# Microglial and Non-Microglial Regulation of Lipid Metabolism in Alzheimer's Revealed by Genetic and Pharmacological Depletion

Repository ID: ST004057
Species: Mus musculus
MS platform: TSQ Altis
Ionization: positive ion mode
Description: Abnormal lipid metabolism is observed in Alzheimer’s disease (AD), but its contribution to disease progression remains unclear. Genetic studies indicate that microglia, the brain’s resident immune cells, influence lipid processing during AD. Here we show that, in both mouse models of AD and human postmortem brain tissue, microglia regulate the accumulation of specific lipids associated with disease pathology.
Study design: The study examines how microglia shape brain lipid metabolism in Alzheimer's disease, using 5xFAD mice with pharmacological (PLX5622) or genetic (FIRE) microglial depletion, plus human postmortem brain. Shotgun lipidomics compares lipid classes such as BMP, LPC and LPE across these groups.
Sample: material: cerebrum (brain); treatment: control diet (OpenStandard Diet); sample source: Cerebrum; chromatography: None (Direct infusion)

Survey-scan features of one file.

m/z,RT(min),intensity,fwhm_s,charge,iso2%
491.9,0.08,7.4e4,5,-,-
464.2,0.08,7.2e4,9,-,-
553.3,0.08,7.1e4,3,-,-
478.0,0.08,6.9e4,6,-,-
505.3,0.08,6.5e4,4,-,-
396.1,0.08,6.4e4,5,-,-
418.1,0.08,6.3e4,5,-,-
527.3,0.08,6.1e4,7,-,-
585.1,0.08,6.0e4,5,-,-
530.3,0.08,6.0e4,4,-,-
585.7,0.08,5.9e4,3,-,-
581.3,0.08,5.7e4,5,-,-
455.3,0.08,5.5e4,5,-,-
562.0,0.08,5.5e4,5,1,-
436.4,0.08,5.3e4,5,-,-
592.5,0.08,4.9e4,13,-,-
444.4,0.08,4.1e4,6,-,-
573.0,0.08,3.4e4,10,-,-
599.5,0.08,2.5e4,5,-,-
249.1,0.09,1.2e6,4,1,-
174.1,0.09,1.1e6,4,-,-
173.0,0.09,9.2e5,4,-,-
251.0,0.09,5.5e5,5,1,-
207.0,0.09,4.7e5,3,-,-
399.2,0.09,4.1e5,4,-,-
175.0,0.09,3.6e5,5,-,-
496.3,0.09,2.7e5,4,-,-
483.2,0.09,2.2e5,5,-,-
151.0,0.09,2.1e5,5,-,-
536.1,0.09,1.9e5,5,1,-
201.0,0.09,1.7e5,4,-,-
395.1,0.09,1.4e5,4,-,-
172.1,0.09,1.1e5,4,-,-
419.2,0.09,1.1e5,5,-,-
535.4,0.09,1.0e5,4,-,-
411.1,0.09,1.0e5,5,-,-
546.3,0.09,9.8e4,6,-,-
354.2,0.09,9.8e4,4,-,-
534.3,0.09,9.3e4,4,-,-
150.1,0.09,9.0e4,4,-,-
